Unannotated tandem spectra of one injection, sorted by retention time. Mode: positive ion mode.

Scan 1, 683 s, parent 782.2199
strong (>30%): 737.5042 679.4604 621.4155 583.3918 563.3801 554.8737 554.3691 525.3542 505.3351 496.8331 496.3286 467.3111 447.2920 438.2879 409.2657 389.2478 186.1230 184.0737 175.1330 117.0894
medium (5-30%): 612.4111 525.8549 497.3293 438.7928 409.7713 380.2448 313.1972 233.1685

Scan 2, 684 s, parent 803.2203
strong (>30%): 803.2196
medium (5-30%): 795.5504 737.5037 583.3943 554.3730 525.8513 525.3541 496.3300 467.8104 467.3075 447.2953 438.7933 438.2877 409.2680 380.2455
weak (<5%): 679.4600 621.4223 612.4125 583.8953 563.3800 505.3332 496.8309 409.7707 389.2521 186.1239 175.1325 157.1230 117.0909

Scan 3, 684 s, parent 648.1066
strong (>30%): 648.1058
medium (5-30%): 621.4182 447.2931
weak (<5%): 645.5649 622.4282 583.3875 564.3768 563.3765 525.8694 506.3452 505.3337 496.8269 496.3333 467.3016 438.2885 409.2668 389.2509 380.2453 371.2372 351.2296 331.2083 322.2026 313.1935 264.2655 175.1339 157.1008 117.0877

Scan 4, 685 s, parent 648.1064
strong (>30%): 648.1078
medium (5-30%): 389.2485
weak (<5%): 641.4368 632.7659 622.4174 621.4219 563.3815 554.3531 525.3571 505.3481 505.2933 496.8296 496.3234 467.8055 467.3065 448.2919 447.2903 439.2944 438.2922 409.2730 400.2637 380.2479 342.2158 331.2122 313.1965 175.1361 117.0895 87.0460

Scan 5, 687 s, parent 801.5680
strong (>30%): 795.5465 737.4988 679.4598 621.4194 612.4102 583.8945 583.3931 563.3777 554.8714 554.3702 525.8528 525.3509 505.3349 496.8315 496.3303 467.8126 467.3093 447.2935 438.7876 438.2877 409.7703 409.2673 389.2524 380.2465 351.2284 186.1237 175.1322 117.0901

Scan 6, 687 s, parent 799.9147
strong (>30%): 795.5430 737.5040 679.4622 612.4167 583.8941 583.3902 554.8723 554.3713 525.8533 525.3523 505.3329 496.8321 496.3315 467.8102 467.3087 447.2939 438.7907 438.2880 409.7678 409.2668 380.7464 380.2448 186.1242 175.1330 117.0905
medium (5-30%): 563.3774 389.2507 351.2255

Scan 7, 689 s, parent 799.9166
strong (>30%): 795.5435 737.5028 679.4637 621.4214 612.4135 583.8951 583.3910 563.3760 554.8759 554.3729 525.8521 525.3512 505.3352 496.8322 496.3300 467.8123 467.3086 447.2929 438.7914 438.2878 409.2658 389.2500 380.2454 351.2250 186.1236 117.0920
medium (5-30%): 612.9164 233.1750

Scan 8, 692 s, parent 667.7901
strong (>30%): 667.7864
medium (5-30%): 447.2928 380.2505
weak (<5%): 621.4244 583.4033 563.3876 554.3721 525.8486 525.3524 505.3371 496.3277 495.3303 467.3017 438.7917 438.2897 429.2880 409.2665 389.2553 380.7502 371.2411 351.2254 313.2001 273.1856 175.1325 117.0892 115.9632

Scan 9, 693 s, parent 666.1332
strong (>30%): 663.5780 663.4946 621.4209 563.3753 562.3529 525.3524 505.3531 496.3307 467.8145 447.2927 438.7906 438.2884 429.2862 409.7641 409.2651 390.2529 389.2505 380.7459 380.2483 351.2277 313.1991 233.1763 186.1239 175.1336 157.0997 117.0905
medium (5-30%): 632.4294 525.8460

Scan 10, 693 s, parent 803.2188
strong (>30%): 803.2197
medium (5-30%): 737.5031 554.3718 525.3502 496.3295 467.8088 467.3089 438.2879 409.2670 380.2470
weak (<5%): 795.5408 679.4609 641.4345 621.4191 612.4127 583.8934 583.3930 563.3795 554.8727 525.8524 505.3347 496.8305 447.2934 438.7885 409.7682 389.2502 186.1243 117.0910

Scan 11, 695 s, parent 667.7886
strong (>30%): 667.7893
medium (5-30%): 621.4175 447.2935 409.2641
weak (<5%): 622.4280 583.8914 583.3929 564.3835 563.3773 554.3744 525.8503 525.3545 505.3299 496.8291 496.3269 467.3129 438.2838 437.7818 429.2988 409.7682 389.2552 380.2442 351.2310 313.2013 186.1216 117.0906 115.9633 81.0320

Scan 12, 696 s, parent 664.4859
strong (>30%): 621.4232 583.3972 563.3745 554.3741 525.3578 505.3353 496.8337 496.3299 467.3055 447.2961 438.2851 409.7676 409.2707 389.2499 380.2490 371.2439 175.1353 157.1018 117.0924
medium (5-30%): 662.5250 619.3992 525.8538 503.3146 342.2208 331.2126 313.1972 186.1257 115.0740

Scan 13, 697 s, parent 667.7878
strong (>30%): 667.7892
medium (5-30%): 621.4205 447.2940
weak (<5%): 564.3803 563.3793 554.3728 525.8550 525.3537 505.3431 496.8233 496.3300 467.8104 467.3102 448.2929 438.7911 438.2879 429.2841 409.7704 409.2661 389.2500 380.2417 371.2420 351.2290 313.1949 186.1221 157.1053 117.0905 115.0759

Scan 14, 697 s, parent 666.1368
strong (>30%): 622.4243 621.4185 563.3718 554.3722 525.3547 505.3356 496.3203 467.8102 467.3071 447.2933 438.2864 409.2679 389.2509 380.2474 351.2251 244.1671 186.1215 175.1326 117.0927
medium (5-30%): 651.4266 583.3981 564.3817 506.3402 439.2938 371.2375 273.1825 233.1745 157.1250

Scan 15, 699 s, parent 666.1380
strong (>30%): 621.4160 583.3915 563.3784 554.3772 525.3489 505.3333 496.3239 467.3104 447.2973 438.7804 438.2822 409.7715 409.2621 390.2571 389.2520 380.2520 331.2107 313.1960 233.1759 175.1356 117.0893
medium (5-30%): 448.2965 215.1460 157.1239 157.1034

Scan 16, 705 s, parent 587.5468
strong (>30%): 587.5490
weak (<5%): 585.5089 353.3472 327.3378 310.3147

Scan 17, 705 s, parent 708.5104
strong (>30%): 664.4571 663.4550 608.3939 607.3909 552.3328 551.3297 495.2656
medium (5-30%): 665.4600 609.3932 553.3379 496.2688 439.2014
weak (<5%): 708.5170 666.4676 639.4945 497.2896

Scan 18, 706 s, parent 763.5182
strong (>30%): 101.0717
medium (5-30%): 761.4988 760.4934 459.2501 458.2364 457.2338 164.0108
weak (<5%): 763.5112 761.5729 761.0235 760.7725 624.5075 623.4987 599.4942 460.2571 437.2072 339.2868 337.2707 120.9649 102.0748

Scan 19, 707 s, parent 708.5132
strong (>30%): 664.4568 663.4534 608.3956 607.3913 552.3348 551.3314 495.2657
medium (5-30%): 665.4647 609.4023 553.3365 496.2710 440.2112 439.2010
weak (<5%): 708.5168 663.3658 639.4951 608.3106 607.2600 497.2773

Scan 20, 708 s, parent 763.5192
strong (>30%): 101.0713
medium (5-30%): 761.4894 760.4869 459.2489 458.2301 457.2317 102.0744
weak (<5%): 763.5112 761.0027 760.7722 719.4698 624.5038 623.4974 460.2542 437.2035 337.2726 164.0101

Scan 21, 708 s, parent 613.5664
strong (>30%): 613.5662
weak (<5%): 554.3718 438.2859 435.9040 353.3521 310.3091 247.0475 203.0913

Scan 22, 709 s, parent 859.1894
strong (>30%): 803.8887 803.5533 803.2214 802.8864
medium (5-30%): 804.5568 804.2299
weak (<5%): 857.6721 857.3301 856.6299 804.4500 803.3542 467.8079 307.2607 283.0175 200.2399

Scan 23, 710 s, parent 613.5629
strong (>30%): 613.5651
medium (5-30%): 611.5192 610.5157 353.3517 336.3268
weak (<5%): 354.3609

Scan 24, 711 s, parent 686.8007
strong (>30%): 686.8012
medium (5-30%): 679.4622 621.4200 563.3751 467.3036 447.2919 438.2883 389.2499
weak (<5%): 680.4645 612.4125 554.8767 525.3525 505.3344 496.3244 467.8126 438.7956 409.7651 409.2675 380.2446 371.2419 351.2201 342.2220 331.2159 313.2019 157.1004 117.0903 99.0807 87.0438

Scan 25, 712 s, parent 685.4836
strong (>30%): 680.4542 679.4661 641.4252 621.4220 612.4152 563.3772 525.3507 505.3352 496.8365 496.3324 467.8113 467.3097 448.2916 447.2954 438.7912 438.2836 409.2654 389.2528 380.2454 371.2380 331.2126 233.1769 175.1317 157.1035 117.0928
medium (5-30%): 583.3806 429.2790 380.7524

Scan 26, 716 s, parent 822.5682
strong (>30%): 822.5676
medium (5-30%): 803.8907 803.5576 803.2199 802.8866 795.5433 679.4608 621.4279 612.4142 554.8737 554.3707 525.8575 525.3519 496.8337 496.3307 467.8094 467.3043 447.2968 438.2886 409.2703 389.2506 380.2421 307.2638 186.1246 175.1331 117.0900
weak (<5%): 737.5094 505.3374

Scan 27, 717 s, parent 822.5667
strong (>30%): 822.5659
medium (5-30%): 803.8931 803.5525 803.2227 802.8893 795.5529 737.5056 583.3924 554.3702 525.3539 496.8365 496.3291 467.8113 467.3080 447.2922 438.7859 438.2892 409.2616 186.1241 117.0903
weak (<5%): 641.4321 621.4167 612.9107 612.4128 554.8734 525.8535 380.2447 351.2267

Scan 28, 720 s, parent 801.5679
strong (>30%): 795.5488 737.5042 679.4608 621.4145 612.4177 583.8945 583.3918 563.3796 554.8744 554.3717 525.8533 525.3502 505.3364 496.8325 496.3300 467.8091 467.3114 447.2949 438.7903 438.2887 409.2682 389.2490 380.2464 215.1459 186.1226 175.1335 157.1199 117.0919

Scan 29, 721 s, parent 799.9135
strong (>30%): 795.5408 737.5035 679.4606 621.4236 612.9189 612.4139 583.8949 583.3920 563.3769 554.8750 554.3757 525.8526 525.3538 505.3380 496.8296 496.3334 467.8123 467.3098 447.2963 438.7919 438.2883 409.7681 409.2679 389.2540 380.2456 351.2251 186.1246 117.0924

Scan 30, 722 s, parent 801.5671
strong (>30%): 795.5419 737.5041 679.4609 641.9370 621.4220 612.4097 583.8912 563.3781 554.3702 525.8528 525.3510 496.8334 496.3285 467.8148 467.3094 447.2934 438.7900 438.2870 409.2670 389.2521 380.2478 186.1233 175.1365 117.0887
medium (5-30%): 670.4554 583.3848 313.1969 157.1194

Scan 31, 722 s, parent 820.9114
strong (>30%): 796.5438 795.5436 737.5027 679.4570 621.4225 612.4108 583.3898 554.8757 554.3707 525.8524 525.3484 505.3321 496.8289 496.3322 467.8123 467.3092 447.2896 438.7920 438.2866 409.2670 389.2511 380.2461 371.2406 351.2248 215.1448 186.1210 175.1349 117.0911

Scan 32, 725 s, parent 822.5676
strong (>30%): 822.5673
medium (5-30%): 679.4597 583.3918 554.3728 525.3506 496.8331 496.3302 467.8116 467.3096 447.2972 438.7917 438.2892 409.2667
weak (<5%): 795.5419 737.4996 641.4389 612.9138 612.4133 583.8964 554.8716 525.8515 505.3322 409.7679 389.2572 380.7475 380.2467 175.1333 117.0897

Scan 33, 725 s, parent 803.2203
strong (>30%): 803.2186
medium (5-30%): 583.3931 554.8763 525.8539 525.3477 496.3282 467.3097 447.2935 438.2854 409.2667 380.2462 186.1246 117.0912
weak (<5%): 795.5429 737.5025 679.4636 612.4138 583.9041 563.3779 554.3667 505.3357 496.8341 467.8153 438.7854 409.7666 389.2560 175.1332 157.1048

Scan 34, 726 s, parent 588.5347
strong (>30%): 588.5328
weak (<5%): 587.5502

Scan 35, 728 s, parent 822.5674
strong (>30%): 822.5679
medium (5-30%): 737.5050 583.3940 554.3724 525.8508 525.3522 505.3351 496.3306 467.3079 447.2941 438.2880 409.2661 380.2460 175.1328 117.0915
weak (<5%): 795.5416 679.4626 612.9106 612.4151 583.8929 563.3771 554.8749 496.8308 467.8129 438.7874 389.2482 351.2242 186.1235

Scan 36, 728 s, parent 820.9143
strong (>30%): 795.5460 737.4947 679.4628 621.4220 612.9153 612.4128 583.3915 563.3689 554.8712 554.3723 525.8541 525.3483 505.3320 496.8278 496.3282 467.8117 467.3095 447.2934 438.7888 438.2871 409.2683 380.2477 186.1237 175.1322 117.0910
medium (5-30%): 641.9335 583.8932 157.1043

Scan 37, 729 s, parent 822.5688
strong (>30%): 822.5671
medium (5-30%): 554.3728 525.3488 496.8311 496.3289 467.8102 467.3097 438.2889 409.2675 380.2453
weak (<5%): 795.5388 737.5051 679.4590 641.4350 621.4160 612.4116 583.8931 583.3928 563.3754 554.8729 525.8575 505.3347 447.2905 438.7898 409.7690 389.2528 186.1253 117.0894

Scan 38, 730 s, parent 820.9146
strong (>30%): 795.5439 737.5054 679.4617 641.9357 641.4319 621.4193 612.4171 583.8931 583.3896 563.3767 554.8713 554.3710 525.8514 525.3525 505.3374 496.8315 496.3303 467.8074 467.3098 447.2957 438.7876 438.2883 409.2646 389.2535 380.2475 186.1236 175.1316 117.0908

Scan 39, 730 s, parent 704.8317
strong (>30%): 679.4615 622.4350 621.4208 563.3747 554.8698 554.3619 525.3470 505.3403 496.8341 496.3379 467.3045 447.2919 438.7941 409.2672 389.2519 380.7456 380.2438 371.2394 233.1714 186.1265 175.1350

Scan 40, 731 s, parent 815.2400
strong (>30%): 795.5439 737.5001 679.4586 621.4205 612.4145 583.3932 563.3752 554.8756 554.3714 525.8541 525.3513 505.3371 496.8274 496.3313 467.8111 467.3089 447.2955 438.7887 438.2885 409.2676 389.2507 380.2445 351.2259 233.1744 186.1236 175.1332 117.0902
medium (5-30%): 215.1442

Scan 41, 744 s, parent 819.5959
strong (>30%): 795.5442 737.5051 679.4606 621.4177 612.4143 583.8928 583.3931 563.3764 554.8734 554.3719 525.8497 525.3522 505.3361 496.8346 496.3295 467.8117 467.3088 447.2928 438.7905 438.2876 409.7693 409.2655 389.2534 380.2469 186.1237 175.1325 117.0916
medium (5-30%): 670.4560

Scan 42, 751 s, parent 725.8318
strong (>30%): 725.8276
medium (5-30%): 563.3842 496.3297 438.2881 409.7691 409.2655 389.2557 380.2429 186.1217

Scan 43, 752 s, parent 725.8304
strong (>30%): 725.8290
medium (5-30%): 525.3539 467.3061 409.2657 157.1040
weak (<5%): 621.4294 438.2904

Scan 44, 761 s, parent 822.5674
strong (>30%): 822.5664
medium (5-30%): 583.3899 554.3729 525.3534 496.3282 467.3109 438.2882 409.2670
weak (<5%): 795.5444 737.5051 679.4609 641.4370 621.4163 612.4149 583.8921 563.3779 554.8777 525.8535 505.3325 496.8324 467.8110 447.2903 438.7903 409.7676 380.2460 186.1238 175.1319 157.1223

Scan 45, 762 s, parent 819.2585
strong (>30%): 795.5493 737.5018 679.4634 612.9160 612.4070 583.8915 583.3873 563.3791 554.8713 554.3711 525.8543 525.3521 496.8312 496.3325 467.8088 467.3077 447.2966 438.7910 438.2863 409.7692 409.2681 389.2513 380.7458 380.2461 175.1324 117.0916
medium (5-30%): 621.4133 351.2266

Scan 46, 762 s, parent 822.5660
strong (>30%): 822.5669
medium (5-30%): 583.3929 554.3701 525.8541 525.3508 496.3301 467.3092 438.2873 409.2664
weak (<5%): 795.5460 737.5024 679.4612 612.9181 612.4125 583.8937 554.8733 505.3360 497.3274 496.8305 467.8115 447.2970 438.7902 409.7684 380.7470 380.2436 233.1739 186.1261 175.1325

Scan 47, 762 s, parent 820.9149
strong (>30%): 795.5450 737.5095 679.4542 612.4122 583.3909 554.3711 525.8551 525.3486 505.3334 496.8330 496.3279 467.8104 467.3121 447.2903 438.7880 438.2850 409.2650 380.2437 186.1220 175.1327 117.0906
medium (5-30%): 796.5493 563.3737 409.7665 389.2531 351.2268 233.1755 157.1034

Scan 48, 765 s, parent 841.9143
strong (>30%): 841.9154
medium (5-30%): 822.5640 822.2354 795.5454 641.4398 583.3898 554.3762 525.8555 525.3547 496.3282 467.3044 447.2952 380.2462
weak (<5%): 737.5093 670.4588 641.9348 621.4197 612.9186 612.4121 554.8707 505.3262 467.8050 438.2844 409.2625 307.2672 215.1521 175.1324 157.1050

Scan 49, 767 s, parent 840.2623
strong (>30%): 795.5307 737.5002 679.4589 641.4326 583.8993 583.3948 563.3745 554.3716 525.3482 505.3353 496.8313 496.3343 467.8126 467.3054 447.3007 438.2889 409.7702 409.2684 389.2515 380.2486 307.2622 233.1749 117.0909
medium (5-30%): 822.5681 670.4547 641.9280 621.4106 186.1225

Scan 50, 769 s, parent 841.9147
strong (>30%): 841.9120
medium (5-30%): 795.5450 583.3942 554.3766 525.3509 496.3349 467.3077 438.2856 409.2675 175.1340
weak (<5%): 737.5101 621.4283 612.9139 583.8959 563.3810 554.8759 525.8523 505.3325 496.8280 467.8127 447.2929 438.7859 389.2530 380.2487 233.1746 186.1216 157.1017 117.0919

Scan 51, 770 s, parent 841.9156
strong (>30%): 841.9132
medium (5-30%): 612.4120 554.3730 525.3529 496.3302 467.8138 467.3044 438.2887 409.2657
weak (<5%): 795.5402 737.5073 679.4579 641.4305 583.8934 583.3931 554.8720 525.8529 505.3329 496.8288 447.2937 438.7878 409.7697 389.2514 380.2465 351.2247 313.2008 186.1234 117.0899

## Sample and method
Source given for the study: food metagenome
MS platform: maXis
Preparation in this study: Ethanol extraction of food samples; C18 reversed-phase UHPLC on a Bruker maXis Impact, positive-mode LC-MS/MS.
Run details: food group: Other_meats_based_zoo; extract: ethanol; material: chicken 16lbs healthy adult original zoo #50; method: C18 RP-UHPLC, positive mode, maXis Impact
Dataset: GFOP - Food - Plate15 grain
